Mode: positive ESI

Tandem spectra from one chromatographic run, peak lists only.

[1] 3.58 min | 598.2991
184.073 : 999; 598.299 : 771; 595.344 : 89; 124.998 : 71; 185.076 : 63; 596.340 : 41

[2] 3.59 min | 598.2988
184.073 : 999; 598.298 : 904; 595.356 : 206; 124.997 : 116; 596.366 : 102; 595.314 : 79; 596.318 : 79; 89.059 : 72; 347.185 : 56; 185.079 : 55; 323.180 : 52; 179.076 : 51; 335.199 : 46; 579.344 : 43

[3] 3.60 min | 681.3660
681.367 : 999; 351.214 : 269; 679.329 : 59; 352.215 : 47; 679.281 : 38; 678.288 : 33; 421.176 : 30; 281.072 : 29; 409.162 : 27; 661.398 : 27; 321.172 : 26; 184.075 : 26; 349.164 : 26; 678.428 : 26

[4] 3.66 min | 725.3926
725.392 : 999; 351.215 : 36; 245.138 : 33; 399.237 : 27; 723.379 : 25; 215.129 : 21; 184.071 : 21; 219.086 : 20; 341.161 : 19; 459.138 : 19; 537.280 : 19; 722.327 : 18; 490.195 : 17; 137.094 : 16

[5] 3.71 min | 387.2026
387.197 : 999; 385.181 : 395; 323.091 : 283; 369.257 : 273; 125.099 : 251; 213.112 : 224; 181.120 : 188; 99.045 : 183; 351.214 : 173; 141.093 : 168; 157.085 : 156; 113.060 : 154; 143.070 : 151; 153.056 : 151

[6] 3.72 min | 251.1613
251.164 : 999; 107.084 : 101; 233.154 : 70; 129.997 : 60; 224.107 : 60; 177.008 : 56; 155.106 : 54; 233.190 : 53; 120.958 : 49; 113.098 : 48; 221.126 : 45; 168.007 : 44; 210.941 : 44; 232.143 : 44

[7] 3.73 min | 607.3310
607.330 : 999; 605.284 : 33; 184.070 : 22; 604.344 : 19; 604.298 : 18; 605.373 : 18; 605.330 : 17; 351.215 : 17; 572.285 : 13; 127.077 : 13; 415.205 : 11; 305.156 : 11; 419.224 : 11; 167.050 : 10

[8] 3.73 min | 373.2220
373.225 : 999; 199.132 : 296; 155.106 : 206; 157.086 : 192; 97.065 : 162; 81.067 : 160; 167.077 : 145; 163.105 : 136; 80.046 : 133; 169.098 : 131; 371.197 : 131; 83.046 : 129; 179.107 : 126; 209.115 : 124

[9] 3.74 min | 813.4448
813.445 : 999; 809.499 : 32; 625.335 : 28; 262.124 : 20; 427.198 : 17; 215.126 : 16; 425.243 : 16; 465.246 : 15; 809.399 : 15; 423.196 : 14; 349.193 : 12; 411.199 : 12; 133.084 : 11; 451.265 : 11

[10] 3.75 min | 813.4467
813.445 : 999; 811.437 : 24; 809.469 : 23; 216.133 : 16; 215.129 : 16; 359.142 : 15; 425.211 : 14; 389.189 : 13; 335.170 : 13; 167.070 : 13; 351.214 : 13; 217.139 : 12; 299.062 : 12; 796.427 : 12

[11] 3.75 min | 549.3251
549.322 : 999; 89.058 : 247; 547.285 : 244; 133.085 : 185; 177.113 : 174; 102.068 : 90; 184.072 : 81; 123.078 : 62; 309.156 : 62; 435.231 : 56; 175.146 : 53; 251.161 : 51; 531.291 : 49; 333.195 : 49

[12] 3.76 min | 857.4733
857.473 : 999; 215.131 : 26; 853.525 : 24; 855.464 : 19; 669.363 : 17; 854.553 : 12; 391.212 : 12; 433.225 : 11; 854.517 : 10; 283.065 : 9; 465.238 : 9; 475.273 : 9; 451.265 : 9; 247.029 : 9

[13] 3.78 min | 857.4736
857.474 : 999; 215.128 : 25; 465.245 : 23; 853.515 : 17; 854.526 : 17; 433.211 : 16; 303.178 : 13; 177.111 : 13; 163.116 : 12; 463.235 : 12; 855.444 : 12; 449.199 : 11; 577.860 : 11; 669.375 : 11

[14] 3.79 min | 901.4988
901.498 : 999; 897.547 : 58; 898.549 : 31; 215.129 : 24; 897.467 : 17; 216.129 : 16; 899.490 : 16; 133.086 : 12; 898.482 : 12; 477.262 : 10; 261.042 : 10; 713.392 : 10; 577.317 : 9; 898.995 : 9

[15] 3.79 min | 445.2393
445.239 : 999; 125.097 : 96; 153.084 : 73; 89.058 : 58; 143.101 : 55; 443.208 : 55; 205.133 : 53; 443.269 : 51; 151.114 : 49; 165.054 : 49; 245.116 : 45; 429.236 : 44; 181.122 : 43; 133.081 : 42

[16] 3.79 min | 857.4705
857.470 : 999; 215.129 : 49; 853.516 : 35; 483.251 : 26; 854.553 : 21; 492.296 : 18; 283.059 : 18; 855.382 : 17; 694.340 : 16; 854.376 : 16; 451.218 : 16; 450.211 : 15; 511.186 : 15; 855.528 : 15

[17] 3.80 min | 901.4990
901.497 : 999; 897.541 : 44; 898.548 : 27; 899.545 : 19; 897.469 : 13; 898.482 : 12; 216.127 : 11; 304.185 : 11; 899.435 : 11; 435.238 : 10; 421.254 : 10; 215.128 : 9; 133.098 : 9; 881.541 : 9

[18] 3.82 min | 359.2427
359.246 : 999; 153.092 : 231; 183.100 : 168; 99.079 : 166; 357.175 : 158; 357.213 : 158; 323.224 : 155; 115.040 : 147; 167.113 : 145; 97.105 : 139; 127.078 : 137; 279.194 : 131; 323.176 : 126; 205.122 : 116

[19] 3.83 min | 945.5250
945.526 : 999; 941.571 : 43; 215.128 : 17; 757.421 : 14; 622.025 : 13; 758.429 : 12; 216.138 : 12; 924.555 : 12; 942.581 : 10; 89.060 : 9; 942.514 : 9; 943.552 : 9; 435.239 : 8; 547.191 : 8

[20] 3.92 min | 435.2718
435.270 : 999; 433.222 : 115; 433.259 : 100; 319.152 : 52; 335.182 : 36; 417.252 : 36; 231.121 : 31; 417.227 : 22; 377.195 : 21; 419.274 : 19; 227.127 : 18; 217.149 : 17; 377.235 : 17; 123.078 : 17

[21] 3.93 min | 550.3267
547.305 : 999; 215.127 : 810; 548.312 : 504; 133.085 : 410; 121.074 : 230; 216.126 : 184; 189.110 : 179; 89.058 : 179; 530.300 : 169; 199.132 : 159; 541.321 : 154; 391.230 : 149; 177.109 : 147; 347.204 : 146

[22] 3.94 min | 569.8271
215.129 : 999; 567.316 : 763; 567.381 : 755; 566.373 : 503; 552.314 : 418; 568.310 : 371; 229.144 : 283; 259.149 : 278; 552.808 : 275; 163.111 : 221; 277.146 : 200; 553.313 : 192; 225.114 : 187; 89.058 : 171

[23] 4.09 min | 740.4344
184.073 : 999; 740.432 : 645; 737.415 : 203; 738.389 : 114; 98.983 : 66; 425.159 : 66; 738.466 : 66; 720.408 : 65; 209.077 : 59; 345.164 : 54; 449.251 : 54; 149.102 : 53; 343.101 : 51; 396.178 : 51

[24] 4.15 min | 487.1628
485.310 : 999; 487.162 : 360; 261.042 : 325; 243.037 : 149; 245.139 : 124; 485.241 : 116; 227.132 : 111; 123.042 : 105; 225.023 : 105; 301.165 : 101; 111.079 : 82; 469.145 : 80; 471.261 : 76; 484.297 : 73

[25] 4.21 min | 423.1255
421.260 : 999; 285.019 : 859; 139.110 : 763; 421.217 : 528; 156.009 : 370; 125.097 : 267; 235.127 : 250; 99.040 : 207; 123.079 : 184; 287.013 : 181; 140.125 : 175; 420.243 : 169; 239.134 : 164; 183.098 : 155

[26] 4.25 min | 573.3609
573.361 : 999; 571.328 : 33; 125.097 : 30; 535.322 : 27; 570.324 : 26; 133.088 : 24; 227.130 : 22; 153.095 : 21; 169.086 : 21; 351.214 : 21; 89.060 : 19; 554.358 : 18; 159.081 : 17; 155.105 : 17

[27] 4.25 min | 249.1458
249.146 : 999; 180.072 : 55; 121.064 : 51; 137.061 : 50; 247.133 : 43; 226.014 : 33; 236.095 : 33; 144.954 : 31; 227.097 : 31; 145.060 : 30; 189.088 : 29; 199.097 : 29; 167.016 : 28; 204.143 : 28

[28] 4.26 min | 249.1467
249.145 : 999; 95.050 : 107; 207.065 : 104; 137.058 : 99; 128.064 : 92; 171.111 : 89; 155.106 : 79; 225.119 : 79; 230.097 : 79; 110.103 : 74; 119.086 : 74; 190.988 : 74; 214.107 : 74; 226.090 : 74

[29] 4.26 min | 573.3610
573.360 : 999; 571.318 : 61; 143.107 : 44; 571.277 : 43; 147.115 : 41; 570.328 : 36; 121.061 : 35; 161.096 : 35; 227.129 : 35; 151.114 : 32; 99.043 : 31; 199.133 : 31; 227.166 : 30; 535.318 : 29

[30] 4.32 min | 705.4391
705.441 : 999; 703.393 : 76; 605.349 : 44; 702.394 : 44; 133.085 : 29; 351.211 : 25; 547.312 : 23; 375.214 : 23; 283.188 : 22; 119.087 : 21; 263.126 : 21; 463.272 : 21; 83.048 : 20; 383.150 : 20

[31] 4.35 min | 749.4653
749.467 : 999; 747.407 : 60; 746.424 : 57; 133.087 : 50; 176.100 : 45; 184.072 : 45; 507.174 : 38; 729.325 : 37; 246.134 : 35; 558.299 : 35; 375.201 : 34; 382.175 : 32; 409.245 : 32; 368.180 : 32

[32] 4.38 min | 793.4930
793.487 : 999; 791.432 : 249; 451.262 : 106; 351.209 : 84; 301.093 : 80; 151.115 : 72; 319.120 : 66; 463.284 : 66; 679.443 : 65; 468.218 : 64; 514.243 : 62; 505.250 : 61; 187.112 : 60; 467.222 : 60

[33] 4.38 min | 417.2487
417.247 : 999; 91.055 : 100; 229.139 : 97; 399.233 : 83; 125.096 : 82; 246.145 : 82; 260.148 : 77; 173.069 : 70; 401.280 : 70; 331.186 : 65; 133.104 : 63; 245.133 : 63; 415.231 : 63; 179.106 : 60

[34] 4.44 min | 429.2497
429.254 : 999; 275.130 : 559; 427.176 : 437; 411.242 : 407; 395.272 : 400; 396.281 : 366; 409.281 : 355; 413.258 : 351; 127.111 : 333; 133.098 : 329; 221.151 : 318; 227.128 : 318; 427.242 : 318; 427.269 : 281

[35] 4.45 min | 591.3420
591.341 : 999; 589.347 : 974; 415.239 : 713; 589.302 : 522; 227.130 : 516; 555.315 : 385; 245.139 : 363; 125.094 : 334; 553.339 : 315; 588.370 : 312; 149.093 : 299; 287.173 : 299; 556.308 : 280; 171.098 : 258

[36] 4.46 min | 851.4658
851.466 : 999; 849.499 : 183; 439.231 : 137; 847.479 : 133; 377.229 : 120; 215.127 : 110; 517.236 : 105; 261.153 : 101; 349.146 : 97; 435.258 : 95; 443.235 : 92; 421.204 : 90; 373.134 : 86; 815.467 : 84

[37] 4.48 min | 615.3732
613.320 : 999; 615.373 : 999; 612.318 : 307; 227.129 : 169; 413.215 : 162; 167.070 : 156; 581.319 : 147; 612.817 : 136; 595.342 : 134; 415.240 : 121; 251.128 : 112; 359.184 : 112; 411.194 : 110; 583.342 : 109

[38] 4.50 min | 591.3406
591.348 : 999; 227.126 : 717; 589.347 : 669; 387.238 : 653; 125.094 : 466; 143.106 : 405; 245.140 : 379; 588.341 : 338; 571.319 : 325; 573.318 : 323; 335.181 : 307; 377.193 : 307; 553.348 : 295; 553.284 : 279

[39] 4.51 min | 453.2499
453.248 : 999; 451.263 : 496; 227.132 : 142; 125.095 : 112; 209.115 : 93; 167.106 : 79; 207.138 : 74; 417.269 : 71; 351.213 : 65; 265.136 : 61; 433.233 : 61; 437.254 : 55; 107.086 : 54; 221.114 : 54

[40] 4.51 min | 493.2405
493.245 : 999; 491.297 : 219; 491.266 : 210; 123.080 : 95; 125.093 : 82; 249.108 : 76; 305.131 : 66; 167.109 : 63; 209.117 : 61; 477.281 : 59; 135.087 : 58; 477.322 : 58; 215.130 : 56; 183.096 : 55

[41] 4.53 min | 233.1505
233.149 : 999; 199.065 : 107; 133.098 : 102; 223.144 : 102; 192.091 : 77; 222.092 : 72; 155.123 : 68; 179.060 : 68; 198.123 : 68; 187.141 : 65; 220.111 : 65; 141.086 : 63; 149.092 : 63; 165.087 : 63

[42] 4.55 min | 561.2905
559.323 : 999; 227.128 : 598; 543.281 : 594; 213.115 : 512; 125.095 : 441; 401.216 : 377; 387.201 : 332; 525.272 : 328; 215.126 : 254; 369.194 : 246; 143.106 : 200; 373.185 : 182; 139.073 : 160; 384.216 : 153

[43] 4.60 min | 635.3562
635.349 : 999; 215.129 : 740; 633.370 : 600; 632.339 : 364; 632.866 : 315; 632.837 : 271; 171.100 : 246; 125.094 : 214; 615.328 : 188; 632.398 : 187; 216.127 : 155; 213.111 : 151; 227.127 : 146; 347.207 : 132

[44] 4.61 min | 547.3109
529.301 : 999; 373.222 : 746; 511.290 : 638; 213.111 : 505; 355.213 : 501; 401.219 : 494; 387.203 : 434; 547.316 : 397; 530.306 : 376; 227.129 : 360; 545.309 : 357; 231.123 : 348; 359.204 : 342; 341.197 : 301

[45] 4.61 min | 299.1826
299.183 : 999; 279.234 : 130; 159.117 : 81; 247.020 : 65; 139.112 : 64; 283.164 : 64; 127.074 : 62; 143.104 : 59; 203.118 : 58; 269.133 : 54; 179.141 : 53; 291.145 : 51; 177.018 : 50; 125.094 : 49

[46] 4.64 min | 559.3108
541.300 : 999; 355.206 : 761; 557.316 : 579; 373.227 : 472; 125.094 : 442; 157.084 : 436; 399.198 : 426; 213.113 : 411; 141.088 : 378; 413.222 : 372; 123.081 : 366; 227.127 : 356; 243.129 : 301; 557.277 : 289

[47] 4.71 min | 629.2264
629.228 : 999; 243.031 : 339; 227.128 : 306; 441.122 : 292; 247.027 : 285; 261.041 : 256; 225.020 : 193; 627.296 : 161; 627.332 : 155; 455.141 : 137; 229.014 : 110; 125.059 : 105; 627.388 : 105; 299.059 : 103

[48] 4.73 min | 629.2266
629.228 : 999; 261.040 : 805; 227.128 : 380; 441.119 : 262; 243.031 : 225; 262.046 : 197; 627.249 : 195; 455.140 : 186; 627.308 : 183; 247.025 : 176; 225.021 : 163; 213.109 : 159; 627.364 : 154; 401.224 : 149

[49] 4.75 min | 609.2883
609.290 : 999; 607.331 : 255; 606.333 : 149; 125.094 : 133; 95.084 : 102; 151.074 : 93; 123.081 : 88; 209.078 : 77; 435.200 : 75; 606.402 : 72; 423.199 : 70; 351.182 : 68; 291.161 : 64; 127.074 : 63

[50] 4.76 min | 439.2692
439.269 : 999; 436.281 : 295; 437.280 : 259; 437.240 : 242; 251.167 : 208; 99.043 : 189; 289.102 : 178; 171.135 : 161; 135.117 : 123; 183.101 : 121; 209.118 : 121; 105.070 : 112; 171.105 : 108; 423.239 : 106

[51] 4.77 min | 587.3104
227.125 : 999; 569.299 : 723; 399.201 : 644; 570.306 : 607; 585.316 : 528; 584.311 : 516; 415.237 : 343; 415.215 : 330; 397.228 : 321; 571.343 : 269; 171.103 : 249; 567.312 : 237; 143.105 : 222; 245.137 : 195

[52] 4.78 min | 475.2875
475.288 : 999; 473.247 : 125; 473.311 : 110; 191.105 : 51; 156.042 : 48; 235.132 : 45; 347.213 : 45; 457.308 : 45; 459.311 : 40; 157.091 : 38; 232.137 : 35; 309.072 : 32; 125.099 : 30; 153.087 : 30

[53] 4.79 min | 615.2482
615.242 : 999; 261.042 : 297; 373.224 : 287; 613.354 : 246; 243.033 : 188; 612.338 : 156; 455.142 : 155; 225.019 : 154; 213.111 : 139; 227.127 : 126; 299.058 : 113; 247.030 : 105; 171.101 : 103; 211.003 : 94

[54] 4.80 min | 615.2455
615.248 : 999; 261.041 : 324; 613.354 : 247; 373.223 : 168; 613.257 : 154; 299.057 : 142; 427.142 : 132; 213.111 : 131; 227.130 : 129; 229.015 : 127; 455.139 : 125; 171.103 : 116; 317.066 : 95; 612.355 : 95

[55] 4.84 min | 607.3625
607.370 : 999; 605.388 : 387; 604.390 : 145; 604.349 : 129; 227.133 : 127; 605.832 : 119; 605.280 : 108; 199.132 : 98; 587.332 : 92; 179.113 : 87; 200.132 : 82; 125.094 : 81; 586.334 : 80; 283.085 : 76

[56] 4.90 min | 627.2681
627.270 : 999; 624.032 : 830; 625.354 : 364; 625.326 : 352; 227.128 : 339; 624.339 : 202; 453.168 : 167; 624.388 : 148; 209.118 : 139; 611.324 : 138; 227.062 : 131; 542.012 : 130; 469.244 : 119; 263.081 : 115

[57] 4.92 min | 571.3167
569.328 : 999; 227.128 : 761; 245.140 : 691; 399.232 : 537; 171.101 : 390; 293.209 : 337; 537.339 : 315; 555.358 : 258; 155.109 : 227; 189.111 : 211; 95.084 : 209; 535.308 : 209; 537.308 : 202; 227.164 : 187

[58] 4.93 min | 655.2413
655.240 : 999; 653.341 : 521; 227.125 : 371; 652.373 : 298; 469.151 : 283; 171.103 : 279; 261.038 : 277; 397.219 : 277; 653.383 : 273; 243.033 : 265; 623.344 : 211; 467.135 : 197; 453.247 : 195; 639.340 : 189

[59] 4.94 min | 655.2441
655.241 : 999; 227.129 : 831; 471.261 : 515; 125.097 : 467; 415.236 : 465; 653.350 : 388; 261.042 : 378; 171.101 : 353; 453.246 : 324; 623.348 : 324; 652.335 : 314; 652.373 : 282; 243.029 : 274; 467.130 : 266

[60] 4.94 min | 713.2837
713.285 : 999; 177.055 : 515; 227.128 : 504; 711.365 : 341; 199.135 : 319; 215.127 : 296; 710.409 : 282; 711.452 : 259; 243.034 : 253; 710.362 : 250; 261.042 : 233; 125.096 : 216; 245.137 : 211; 469.156 : 196

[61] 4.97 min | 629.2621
629.262 : 999; 261.042 : 538; 227.128 : 333; 243.031 : 298; 387.237 : 293; 317.068 : 220; 299.059 : 186; 225.020 : 164; 469.151 : 153; 627.271 : 123; 441.157 : 122; 171.101 : 120; 471.258 : 114; 613.365 : 109

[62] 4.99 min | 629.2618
629.262 : 999; 261.041 : 515; 243.031 : 286; 227.126 : 216; 387.238 : 198; 225.020 : 176; 469.152 : 173; 317.069 : 164; 299.057 : 136; 627.272 : 127; 441.161 : 98; 125.093 : 76; 262.043 : 74; 613.360 : 65

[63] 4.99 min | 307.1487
245.071 : 999; 227.060 : 772; 307.151 : 641; 263.077 : 638; 125.095 : 361; 217.078 : 326; 291.195 : 233; 171.036 : 224; 305.154 : 213; 199.062 : 210; 246.075 : 210; 83.084 : 195; 99.081 : 169; 299.144 : 157

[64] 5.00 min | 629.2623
629.262 : 999; 261.042 : 279; 227.128 : 242; 243.033 : 237; 387.236 : 214; 469.150 : 153; 317.066 : 145; 299.059 : 137; 441.156 : 124; 627.266 : 116; 413.126 : 99; 125.092 : 91; 627.353 : 89; 388.237 : 73

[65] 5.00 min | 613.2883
613.290 : 999; 611.322 : 905; 429.244 : 739; 227.126 : 690; 425.186 : 605; 599.343 : 569; 125.094 : 495; 415.237 : 465; 610.323 : 364; 245.064 : 283; 227.059 : 277; 581.326 : 273; 171.102 : 250; 195.103 : 225

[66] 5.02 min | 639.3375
639.341 : 999; 637.318 : 336; 636.383 : 313; 637.356 : 297; 637.409 : 281; 636.426 : 222; 636.338 : 176; 227.130 : 158; 125.095 : 144; 213.112 : 139; 183.105 : 137; 415.232 : 133; 619.326 : 120; 237.152 : 113

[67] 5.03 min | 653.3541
653.350 : 999; 651.368 : 559; 227.130 : 302; 650.354 : 172; 371.214 : 168; 651.421 : 149; 261.041 : 145; 184.078 : 144; 189.114 : 141; 243.032 : 113; 143.110 : 106; 429.198 : 105; 493.250 : 103; 125.100 : 101

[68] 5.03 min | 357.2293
357.229 : 999; 189.111 : 209; 125.093 : 169; 97.101 : 160; 243.028 : 149; 111.080 : 136; 113.095 : 136; 85.097 : 93; 85.033 : 91; 195.136 : 91; 161.100 : 89; 212.229 : 87; 171.101 : 85; 338.689 : 85

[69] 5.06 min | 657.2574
657.257 : 999; 227.128 : 718; 261.042 : 615; 469.152 : 579; 243.031 : 437; 413.125 : 289; 225.020 : 218; 470.153 : 197; 471.257 : 118; 299.058 : 105; 415.232 : 88; 125.094 : 76; 641.352 : 74; 487.161 : 73

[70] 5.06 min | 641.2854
641.283 : 999; 453.179 : 347; 227.128 : 273; 245.072 : 184; 263.083 : 114; 639.346 : 113; 213.110 : 108; 227.062 : 97; 401.211 : 94; 454.185 : 73; 471.192 : 71; 301.098 : 70; 455.227 : 69; 638.370 : 67

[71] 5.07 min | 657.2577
657.257 : 999; 261.042 : 689; 227.128 : 599; 469.152 : 493; 243.031 : 358; 413.127 : 250; 225.021 : 246; 470.157 : 178; 655.263 : 119; 299.058 : 97; 279.051 : 74; 317.067 : 74; 414.129 : 70; 228.131 : 56

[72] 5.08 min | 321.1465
245.070 : 999; 321.146 : 723; 263.078 : 577; 227.058 : 486; 97.100 : 412; 151.075 : 360; 125.095 : 342; 133.062 : 318; 319.186 : 297; 176.085 : 283; 209.050 : 269; 171.099 : 248; 177.095 : 245; 301.097 : 224

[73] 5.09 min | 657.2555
657.257 : 999; 261.041 : 979; 227.128 : 773; 469.151 : 662; 243.033 : 503; 413.126 : 334; 228.130 : 224; 225.019 : 221; 470.157 : 187; 655.349 : 125; 279.053 : 116; 262.045 : 112; 487.166 : 112; 414.132 : 103

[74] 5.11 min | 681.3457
681.345 : 999; 679.462 : 982; 679.398 : 230; 678.385 : 160; 679.341 : 158; 678.895 : 78; 184.075 : 68; 493.243 : 68; 215.130 : 58; 678.325 : 58; 678.447 : 56; 227.129 : 55; 187.109 : 44; 199.132 : 40

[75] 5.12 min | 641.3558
227.129 : 999; 639.346 : 862; 638.401 : 474; 638.339 : 347; 183.099 : 290; 397.214 : 282; 215.129 : 273; 243.031 : 252; 171.102 : 228; 245.068 : 222; 147.114 : 213; 415.231 : 193; 623.368 : 190; 621.336 : 181

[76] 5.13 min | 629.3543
611.349 : 999; 626.325 : 820; 469.244 : 780; 441.251 : 691; 227.126 : 643; 627.330 : 614; 369.230 : 589; 387.232 : 581; 629.354 : 579; 612.339 : 549; 125.097 : 519; 171.101 : 336; 245.137 : 320; 299.152 : 261

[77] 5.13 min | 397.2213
397.219 : 999; 95.085 : 161; 115.959 : 161; 183.104 : 127; 377.169 : 121; 125.094 : 119; 373.178 : 116; 395.189 : 116; 391.222 : 111; 395.278 : 111; 357.163 : 105; 277.216 : 97; 332.070 : 97; 377.030 : 97

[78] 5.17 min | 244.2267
221.087 : 999; 199.133 : 901; 183.106 : 881; 216.101 : 862; 186.168 : 705; 159.046 : 686; 139.048 : 666; 129.020 : 607; 171.087 : 607; 101.062 : 568; 194.087 : 568; 123.081 : 549; 226.217 : 549; 81.069 : 509

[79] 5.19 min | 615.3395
612.345 : 999; 227.127 : 914; 613.354 : 793; 597.332 : 708; 615.347 : 660; 409.224 : 371; 579.313 : 323; 613.264 : 291; 171.102 : 280; 228.129 : 259; 125.095 : 224; 143.102 : 222; 193.117 : 222; 213.128 : 214

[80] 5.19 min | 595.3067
595.308 : 999; 593.328 : 256; 407.202 : 131; 227.126 : 81; 281.142 : 75; 592.318 : 74; 437.211 : 70; 133.094 : 65; 579.332 : 64; 165.094 : 59; 163.110 : 56; 213.115 : 53; 167.108 : 49; 95.083 : 48

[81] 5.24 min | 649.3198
649.322 : 999; 647.379 : 250; 646.409 : 146; 245.134 : 89; 646.334 : 81; 163.112 : 74; 475.228 : 62; 632.393 : 61; 423.198 : 60; 334.216 : 58; 637.885 : 58; 227.126 : 56; 249.142 : 56; 179.105 : 49

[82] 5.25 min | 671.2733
671.277 : 999; 227.129 : 480; 261.043 : 350; 241.142 : 335; 275.058 : 321; 243.031 : 300; 669.391 : 271; 483.163 : 266; 668.400 : 245; 669.357 : 242; 413.129 : 143; 279.056 : 122; 469.149 : 122; 275.205 : 121

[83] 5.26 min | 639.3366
639.338 : 999; 637.351 : 379; 636.367 : 221; 227.125 : 155; 451.228 : 134; 99.045 : 97; 125.059 : 95; 619.403 : 88; 125.095 : 83; 623.343 : 78; 123.081 : 77; 605.418 : 77; 139.110 : 75; 261.173 : 75

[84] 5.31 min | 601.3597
599.373 : 999; 125.097 : 351; 253.143 : 345; 227.129 : 340; 565.335 : 321; 415.232 : 298; 199.138 : 280; 598.360 : 280; 213.110 : 231; 387.236 : 222; 413.250 : 222; 133.103 : 217; 171.104 : 208; 583.318 : 204

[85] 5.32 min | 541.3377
541.333 : 999; 399.233 : 547; 369.228 : 506; 125.095 : 470; 227.127 : 452; 539.308 : 356; 523.327 : 260; 143.106 : 251; 353.234 : 238; 109.101 : 229; 245.140 : 212; 538.345 : 199; 83.085 : 191; 507.371 : 182

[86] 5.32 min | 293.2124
123.082 : 999; 207.023 : 850; 221.134 : 850; 183.059 : 829; 151.105 : 808; 291.185 : 765; 160.060 : 744; 150.134 : 723; 263.176 : 680; 256.175 : 659; 215.141 : 638; 239.179 : 638; 287.182 : 638; 185.042 : 595

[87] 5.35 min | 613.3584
227.126 : 999; 369.225 : 726; 387.236 : 714; 595.344 : 598; 453.251 : 511; 425.250 : 496; 611.338 : 376; 163.110 : 279; 283.154 : 279; 125.098 : 260; 89.057 : 242; 189.111 : 234; 610.323 : 234; 171.103 : 222

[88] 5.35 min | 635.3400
635.338 : 999; 633.361 : 379; 632.356 : 183; 249.105 : 125; 633.431 : 91; 227.126 : 74; 619.358 : 65; 249.147 : 63; 617.327 : 60; 319.227 : 60; 243.032 : 59; 313.061 : 57; 275.128 : 51; 267.155 : 49

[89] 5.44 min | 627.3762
624.034 : 999; 227.128 : 963; 624.350 : 940; 625.347 : 870; 439.267 : 700; 415.236 : 692; 609.367 : 533; 171.135 : 429; 397.220 : 426; 125.094 : 396; 625.304 : 396; 171.101 : 345; 189.110 : 325; 610.373 : 314

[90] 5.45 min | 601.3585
413.256 : 999; 227.126 : 824; 583.344 : 722; 397.224 : 602; 171.100 : 524; 415.232 : 414; 599.339 : 329; 414.255 : 266; 598.356 : 191; 598.322 : 189; 125.095 : 182; 584.347 : 173; 123.115 : 163; 228.135 : 146

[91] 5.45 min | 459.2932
459.295 : 999; 457.255 : 118; 457.325 : 101; 439.253 : 66; 167.105 : 64; 125.090 : 49; 125.107 : 49; 256.097 : 49; 133.099 : 42; 249.147 : 40; 133.138 : 37; 425.311 : 37; 439.319 : 36; 139.114 : 35
